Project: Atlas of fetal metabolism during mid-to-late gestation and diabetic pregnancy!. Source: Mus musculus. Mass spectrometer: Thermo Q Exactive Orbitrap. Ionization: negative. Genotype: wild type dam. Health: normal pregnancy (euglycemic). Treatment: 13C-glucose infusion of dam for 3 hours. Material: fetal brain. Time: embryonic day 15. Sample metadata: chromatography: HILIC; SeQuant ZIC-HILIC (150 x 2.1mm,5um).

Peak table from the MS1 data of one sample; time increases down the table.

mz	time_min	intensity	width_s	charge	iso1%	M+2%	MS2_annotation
834.525	1.40	9.1e5	15	1	54	25	C46H77NO10P-
885.545	1.40	6.8e5	15	1	52	16
883.529	1.40	4.8e5	15	1	57	-
747.514	1.40	4.3e5	18	1	63	26
810.525	1.40	2.7e5	15	1	41	-
485.280	1.45	9.2e7	21	1	32	5
547.280	1.45	3.0e7	21	1	33	7
697.288	1.45	5.6e5	24	1	38	12
762.505	1.45	4.4e5	21	1	51	-
746.509	1.45	3.6e5	27	-	-	-
470.254	1.45	3.2e5	24	1	21	-
484.993	1.45	2.4e5	21	-	-	-
792.536	1.50	5.1e6	36	1	46	18
311.167	1.50	4.2e6	21	1	17	4
325.182	1.50	4.1e6	24	1	20	5
820.567	1.50	3.1e6	39	1	47	16
818.551	1.50	1.7e6	36	1	49	-
842.551	1.50	1.5e6	33	1	51	27
764.504	1.50	1.2e6	32	-	-	-
339.198	1.50	1.1e6	27	1	21	-
766.518	1.50	1.0e6	32	1	48	16
868.566	1.50	7.3e5	30	1	49	-
866.551	1.50	7.2e5	30	1	51	-
653.298	1.50	7.1e5	24	1	38	11
485.392	1.50	4.7e5	21	-	-	-
485.251	1.50	4.5e5	24	-	-	-
846.583	1.50	4.3e5	39	1	47	-
840.535	1.50	3.9e5	33	1	52	-
870.581	1.50	3.8e5	39	1	51	20
279.232	1.50	3.4e5	21	-	-	-
255.231	1.54	4.7e7	24	1	16	2
227.200	1.54	3.8e7	18	1	14	1
283.263	1.54	2.7e7	24	1	19	2
281.248	1.54	1.7e6	21	1	18	-
327.231	1.54	1.5e6	21	1	25	-
303.231	1.54	1.3e6	21	1	24	-
790.519	1.54	1.3e6	29	1	47	-
449.148	1.54	1.2e6	18	1	24	-
447.132	1.54	1.1e6	18	1	20	-
297.151	1.54	1.0e6	21	1	20	-
